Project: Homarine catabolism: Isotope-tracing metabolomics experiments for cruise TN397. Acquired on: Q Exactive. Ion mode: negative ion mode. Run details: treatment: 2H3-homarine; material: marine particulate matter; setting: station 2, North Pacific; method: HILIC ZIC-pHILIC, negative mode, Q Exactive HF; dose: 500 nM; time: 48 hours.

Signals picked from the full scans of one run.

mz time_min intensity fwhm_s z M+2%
213.0735 3.16 1.1e5 12 - -
109.0508 3.16 1.1e5 16 - -
237.0892 3.16 4.6e4 8 - -
228.0695 3.19 5.2e4 22 - -
176.0822 3.21 5.1e4 10 - -
124.0619 3.21 5.0e4 10 - -
214.0805 3.22 1.1e5 40 - -
160.9717 3.24 1.0e5 12 - -
199.0733 3.24 7.1e4 8 - -
311.1691 3.24 6.0e4 10 - -
110.9746 3.25 2.8e5 16 - -
178.0264 3.25 1.1e5 15 - -
124.0163 3.25 5.6e4 8 - -
217.1191 3.27 1.5e5 33 - -
61.0359 3.27 1.2e5 13 - -
88.9869 3.27 6.9e4 6 - -
308.0479 3.29 5.3e4 8 - -
82.9529 3.30 4.6e5 12 - -
61.0269 3.30 1.1e5 45 - -
293.1762 3.30 7.5e4 28 - -
122.0349 3.32 3.6e5 10 - -
258.1459 3.32 9.2e4 23 - -
140.0455 3.32 9.2e4 45 - -
82.9598 3.32 8.5e4 49 - -
157.0113 3.32 6.0e4 5 - -
61.0097 3.32 5.6e4 9 - -
84.9500 3.33 1.8e5 11 - -
160.0508 3.33 1.2e5 6 - -
143.0704 3.33 1.0e5 24 - -
213.0890 3.33 9.7e4 8 - -
473.2825 3.33 7.2e4 12 - -
201.0888 3.33 6.7e4 24 - -
149.0824 3.33 6.3e4 28 - -
251.1041 3.33 5.7e4 25 - -
196.0623 3.33 5.6e4 16 - -
137.0709 3.33 4.6e4 10 - -
61.9981 3.35 1.4e5 71 - -
199.1699 3.35 7.3e4 68 - -
248.7661 3.35 7.1e4 9 - -
72.9919 3.35 5.8e4 16 - -
136.9474 3.35 5.4e4 28 - -
147.0302 3.36 9.0e4 7 - -
117.0447 3.36 7.6e4 86 - -
134.0588 3.36 7.6e4 22 - -
110.0713 3.36 5.3e4 8 - -
150.0300 3.36 5.1e4 15 - -
189.0888 3.36 5.1e4 5 - -
78.9177 3.36 5.1e4 8 - -
115.0057 3.39 5.4e4 27 - -
164.0709 3.41 2.4e5 39 - -
249.0450 3.41 5.1e4 10 - -
227.2016 3.41 5.0e4 22 - -
112.0393 3.42 7.8e4 36 - -
125.0710 3.42 6.2e4 30 - -
98.9657 3.44 2.7e5 15 - -
116.9334 3.44 7.3e4 16 - -
161.0639 3.45 7.2e4 15 - -
155.0011 3.47 1.2e5 6 - -
79.9561 3.47 5.7e4 13 - -
211.9118 3.47 5.4e4 19 - -
284.2677 3.48 1.4e5 50 - -
249.1827 3.48 6.9e4 10 - -
103.0389 3.50 2.8e5 18 - -
122.0349 3.51 4.7e5 37 - -
98.9656 3.51 2.2e5 4 - -
117.0447 3.51 7.8e4 15 - -
238.1276 3.51 5.4e4 18 - -
94.0035 3.51 5.2e4 7 - -
248.9016 3.51 4.6e4 6 - -
87.0076 3.53 3.2e5 42 - -
248.7661 3.53 8.3e4 7 - -
201.0776 3.53 7.3e4 23 - -
96.0443 3.53 6.5e4 15 - -
196.0623 3.53 6.4e4 11 - -
187.0732 3.53 5.9e4 19 - -
308.0482 3.53 5.2e4 11 - -
105.9822 3.53 4.6e4 5 - -
249.1777 3.54 7.9e4 15 - -
187.0980 3.56 4.8e4 5 - -
157.0113 3.57 5.6e4 6 - -
115.0057 3.57 5.1e4 13 - -
61.0039 3.59 8.7e4 15 - -
115.0389 3.60 4.3e5 23 - -
115.0502 3.60 8.4e4 28 - -
239.1060 3.60 7.7e4 11 - -
80.0106 3.60 5.8e4 20 - -
137.0709 3.60 5.5e4 13 - -
180.0771 3.60 4.6e4 15 - -
143.0353 3.62 6.1e4 8 - -
101.0345 3.62 5.9e4 6 - -
154.0613 3.62 5.1e4 8 - -
169.0512 3.63 7.4e4 10 - -
113.0345 3.65 1.4e5 15 - -
134.0543 3.67 5.4e4 15 - -
241.0842 3.67 5.0e4 15 - -
61.0174 3.68 5.4e5 11 - -
98.9655 3.68 2.1e5 5 - -
215.0738 3.68 1.6e5 25 - -
248.7662 3.68 1.1e5 8 - -
152.0378 3.68 1.0e5 10 - -
